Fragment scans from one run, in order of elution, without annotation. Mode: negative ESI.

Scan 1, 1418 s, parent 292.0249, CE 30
      m/e        RA
-------------------
   59.014        72
   61.988       100
  144.969        24
  193.162        25
  248.203        76

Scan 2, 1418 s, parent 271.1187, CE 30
      m/e        RA
-------------------
  138.954        83
  168.903        83
  271.121       100

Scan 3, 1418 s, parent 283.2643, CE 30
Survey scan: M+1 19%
      m/e        RA
-------------------
  283.183         1
  283.264       100
  283.330         1
  283.347         1

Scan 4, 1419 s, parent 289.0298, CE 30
      m/e        RA
-------------------
   59.014       100
   60.017        12
   61.988         3
  186.964         6
  204.975        10
  228.974        12
  260.917         4

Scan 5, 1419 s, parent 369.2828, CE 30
      m/e        RA
-------------------
   59.014        46
   61.988        28
   98.903        19
   99.009        22
  119.947        31
  227.974        25
  320.171        20
  369.282       100

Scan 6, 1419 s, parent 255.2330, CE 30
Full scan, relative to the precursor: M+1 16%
      m/e        RA
-------------------
  255.163         1
  255.233       100
  255.303         1

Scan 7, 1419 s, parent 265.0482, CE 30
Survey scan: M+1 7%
      m/e        RA
-------------------
   53.800         9
   81.034        10
   94.665        10
  121.029       100

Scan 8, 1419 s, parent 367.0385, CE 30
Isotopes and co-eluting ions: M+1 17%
      m/e        RA
-------------------
   59.014         9
  121.029       100
  141.017        13
  203.033        48
  283.264         3
  284.268        23
  285.272         4
  308.970         9
  324.965         4

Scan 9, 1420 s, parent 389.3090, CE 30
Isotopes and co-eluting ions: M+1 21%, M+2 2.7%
      m/e        RA
-------------------
   59.014       100
  143.991         4

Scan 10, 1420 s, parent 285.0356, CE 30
      m/e        RA
-------------------
   59.014        24
   87.871         7
  121.029       100
  203.033        33

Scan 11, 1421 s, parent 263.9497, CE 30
      m/e        RA
-------------------
   56.210        84
   60.179        80
   62.804       100
   70.246        91
   91.564        87
   92.630        81
  181.096        95
  186.756        80
  196.450        86
  203.931        97
  210.741        82

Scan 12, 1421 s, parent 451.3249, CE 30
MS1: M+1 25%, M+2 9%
      m/e        RA
-------------------
   53.956         9
   61.989        12
  121.029       100
  143.991        12
  146.965        11
  282.314         8
  442.871        10

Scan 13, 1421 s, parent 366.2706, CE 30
      m/e        RA
-------------------
   61.989        27
  119.947        89
  121.029       100
  143.991        20
  159.892        21
  203.033        57
  232.002        21
  284.269        76

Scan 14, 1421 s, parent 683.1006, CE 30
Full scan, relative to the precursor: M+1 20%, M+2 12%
      m/e        RA
-------------------
  102.024       100
  135.998        87
  155.817        95
  259.779        90
  299.214        83
  433.944        82
  441.322        85
  595.882        87

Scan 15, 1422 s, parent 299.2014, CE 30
      m/e        RA
-------------------
   59.014        50
  217.004        39
  243.010        25
  256.185        23
  256.222        24
  299.203       100

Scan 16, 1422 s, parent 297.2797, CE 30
      m/e        RA
-------------------
   90.032        19
  121.030        73
  212.092        30
  253.250        22
  285.768        22
  297.282       100

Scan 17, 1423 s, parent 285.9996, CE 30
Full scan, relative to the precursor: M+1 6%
      m/e        RA
-------------------
   59.014       100
  121.030        20
  247.257        12

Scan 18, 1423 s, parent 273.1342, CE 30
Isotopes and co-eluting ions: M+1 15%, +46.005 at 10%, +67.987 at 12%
      m/e        RA
-------------------
  240.077        86
  273.137       100

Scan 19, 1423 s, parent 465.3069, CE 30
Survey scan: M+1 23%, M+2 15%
      m/e        RA
-------------------
   59.014       100
  119.947        19
  353.931        14
  353.994        12
  405.284        53

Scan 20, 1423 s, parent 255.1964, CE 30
      m/e        RA
-------------------
  255.204         3
  255.233       100

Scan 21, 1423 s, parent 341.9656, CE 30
      m/e        RA
-------------------
   68.996        16
   73.937        14
   83.961        17
   93.988        18
  112.985       100
  193.138        19

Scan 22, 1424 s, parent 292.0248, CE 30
      m/e        RA
-------------------
   59.014        61
   61.988       100
  179.049        19
  248.204        56

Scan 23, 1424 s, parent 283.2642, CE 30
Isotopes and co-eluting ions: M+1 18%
      m/e        RA
-------------------
  283.183         1
  283.198         1
  283.264       100
  283.329         1
  283.347         1

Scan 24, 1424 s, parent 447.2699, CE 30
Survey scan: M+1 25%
      m/e        RA
-------------------
   68.971        35
   80.060        38
  101.996        32
  141.017        67
  214.028        36
  283.265       100
  285.172        36
  365.268        93

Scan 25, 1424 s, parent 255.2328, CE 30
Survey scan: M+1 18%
      m/e        RA
-------------------
  255.162         1
  255.233       100
  255.287         1
  255.303         1

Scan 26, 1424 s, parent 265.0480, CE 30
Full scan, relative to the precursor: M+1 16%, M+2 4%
      m/e        RA
-------------------
   53.602        10
  121.029       100
  222.112        11

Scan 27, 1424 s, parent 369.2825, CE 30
      m/e        RA
-------------------
   59.014        63
   61.988        51
   99.009        29
  146.967        37
  200.908        22
  242.048        25
  369.284       100

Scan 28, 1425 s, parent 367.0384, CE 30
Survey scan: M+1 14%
      m/e        RA
-------------------
   59.014        12
  121.029       100
  203.033        45
  233.847        10
  283.265        13
  284.268        34
  308.971        11
  311.982        10

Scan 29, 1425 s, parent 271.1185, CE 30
      m/e        RA
-------------------
   52.846        72
   94.141        72
   98.920        70
  101.449        65
  108.818        65
  124.825        69
  271.118       100

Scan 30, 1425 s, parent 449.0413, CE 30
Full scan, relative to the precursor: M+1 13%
      m/e        RA
-------------------
  121.030       100
  141.017        51
  203.033        98
  345.207        24

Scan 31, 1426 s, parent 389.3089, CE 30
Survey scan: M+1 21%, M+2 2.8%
      m/e        RA
-------------------
   59.014       100
  143.991         4

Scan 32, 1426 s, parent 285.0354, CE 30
      m/e        RA
-------------------
   59.014        22
  110.090         5
  114.980         6
  121.029       100
  203.033        34

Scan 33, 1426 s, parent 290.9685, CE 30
      m/e        RA
-------------------
   59.014        12
   61.988       100
  127.001        12
  127.015         4
  130.025         5
  141.018         6

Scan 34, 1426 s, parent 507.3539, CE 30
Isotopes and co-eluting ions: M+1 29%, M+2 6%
      m/e        RA
-------------------
   59.014       100
   86.097        27
  124.939        24
  447.337        35

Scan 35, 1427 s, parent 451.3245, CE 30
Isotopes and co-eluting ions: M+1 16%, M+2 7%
      m/e        RA
-------------------
   52.050         9
   61.988        11
  121.029       100
  123.118         9
  143.991        10
  146.967        16
  299.719        10

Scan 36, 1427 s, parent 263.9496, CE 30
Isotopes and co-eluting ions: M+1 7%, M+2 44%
      m/e        RA
-------------------
   53.583        89
   77.110        83
   84.257        90
   97.630        73
  131.674       100
  168.603        81
  228.531        99

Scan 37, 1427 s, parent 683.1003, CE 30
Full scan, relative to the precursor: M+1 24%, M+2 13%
      m/e        RA
-------------------
   87.025        91
  105.615        95
  572.465       100

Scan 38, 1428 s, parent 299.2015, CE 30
      m/e        RA
-------------------
   59.014        53
   68.987        16
  217.003        34
  299.201       100

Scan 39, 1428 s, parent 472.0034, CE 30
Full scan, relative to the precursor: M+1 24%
      m/e        RA
-------------------
   61.988        48
  101.936        21
  143.991       100
  145.136        22

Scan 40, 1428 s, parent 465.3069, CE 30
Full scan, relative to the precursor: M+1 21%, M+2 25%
      m/e        RA
-------------------
   59.014       100
   89.502        16
   98.667        17
  405.285        32

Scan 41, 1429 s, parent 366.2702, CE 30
      m/e        RA
-------------------
  104.084        14
  119.947        46
  121.029       100
  203.033        40
  281.348        14
  284.267        53
  351.948        14

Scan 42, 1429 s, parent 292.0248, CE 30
      m/e        RA
-------------------
   59.014        95
   61.988       100
  193.161        43
  194.905        25
  241.928        24
  244.840        28
  248.202        82
  281.167        21

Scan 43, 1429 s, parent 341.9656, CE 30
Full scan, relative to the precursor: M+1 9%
      m/e        RA
-------------------
   54.978        14
   61.988        19
   68.995        18
  112.986       100
  119.947        16
  158.977        14
  251.892        14

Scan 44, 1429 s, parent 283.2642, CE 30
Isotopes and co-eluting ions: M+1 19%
      m/e        RA
-------------------
  283.183         1
  283.198         1
  283.264       100
  283.329         1
  283.346         1

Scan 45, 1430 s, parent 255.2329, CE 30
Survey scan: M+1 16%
      m/e        RA
-------------------
  255.162         1
  255.233       100
  255.303         1

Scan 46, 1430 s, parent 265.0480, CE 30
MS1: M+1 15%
      m/e        RA
-------------------
  121.029       100
  148.463        12

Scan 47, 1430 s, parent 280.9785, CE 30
      m/e        RA
-------------------
   51.759        19
   61.751        20
   81.360        17
  116.972       100
  117.200        19
  124.719        21

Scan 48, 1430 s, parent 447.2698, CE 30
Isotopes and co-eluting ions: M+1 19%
      m/e        RA
-------------------
   59.014        35
  140.907        23
  141.017        35
  200.099        23
  283.266       100
  365.268        97

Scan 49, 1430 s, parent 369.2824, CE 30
      m/e        RA
-------------------
   59.014        62
   61.988        46
   68.966        22
   76.037        23
   83.878        20
   99.009        42
  141.016        31
  328.665        20
  369.281       100

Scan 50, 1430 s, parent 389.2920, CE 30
      m/e        RA
-------------------
   59.014       100
  143.992         4

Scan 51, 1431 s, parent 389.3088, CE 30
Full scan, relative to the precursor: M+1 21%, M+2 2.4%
      m/e        RA
-------------------
   59.014       100
  143.991         4

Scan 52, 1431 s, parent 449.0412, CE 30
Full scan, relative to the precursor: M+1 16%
      m/e        RA
-------------------
  113.131        21
  121.029        52
  141.016        36
  203.033       100
  224.855        18
  245.043        19

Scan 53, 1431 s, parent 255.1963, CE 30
      m/e        RA
-------------------
  255.205         3
  255.233       100

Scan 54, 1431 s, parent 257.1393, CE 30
      m/e        RA
-------------------
   79.006        83
   83.933       100
  112.987        80
  128.992        84
  141.173        83
  219.234        87

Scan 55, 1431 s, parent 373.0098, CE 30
      m/e        RA
-------------------
   59.014        31
   61.988       100
  127.001        65
  224.175        23

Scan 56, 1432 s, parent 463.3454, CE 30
      m/e        RA
-------------------
   59.014        31
  201.116        12
  217.323        14
  283.265       100
  347.534        14

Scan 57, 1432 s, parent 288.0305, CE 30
      m/e        RA
-------------------
   59.014       100
  203.973        16
  227.973        17
  228.981         4

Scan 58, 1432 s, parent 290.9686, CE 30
      m/e        RA
-------------------
   59.014        13
   61.988       100
  105.873         5
  127.001        10
  171.970         5

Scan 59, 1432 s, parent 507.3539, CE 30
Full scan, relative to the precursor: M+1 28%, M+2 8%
      m/e        RA
-------------------
   59.014       100
  133.016        24
  178.989        31
  209.985        25

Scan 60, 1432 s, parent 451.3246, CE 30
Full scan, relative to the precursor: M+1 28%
      m/e        RA
-------------------
   54.958         9
   61.988        18
  121.029       100
  122.897         8
  133.165         9
  151.906        11

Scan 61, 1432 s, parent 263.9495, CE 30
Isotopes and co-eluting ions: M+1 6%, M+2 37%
      m/e        RA
-------------------
   55.872        89
   59.200        94
   69.201        95
  108.393       100
  167.379        80
  261.336        83

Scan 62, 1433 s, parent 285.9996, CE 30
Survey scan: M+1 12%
      m/e        RA
-------------------
   59.014       100
  122.033        22
  225.980        14

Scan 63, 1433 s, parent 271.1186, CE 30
      m/e        RA
-------------------
   88.880       100
  101.597        85

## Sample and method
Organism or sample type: Caenorhabditis elegans
MS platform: Thermo Orbitrap ID-X Tribrid
Method: negative mode lipidomics, C18
Genotype: wild type
Time: day 1 adult
Material: whole worms (day 1 adults)
Medium: NGM plates with OP50, 51 mM NaCl
This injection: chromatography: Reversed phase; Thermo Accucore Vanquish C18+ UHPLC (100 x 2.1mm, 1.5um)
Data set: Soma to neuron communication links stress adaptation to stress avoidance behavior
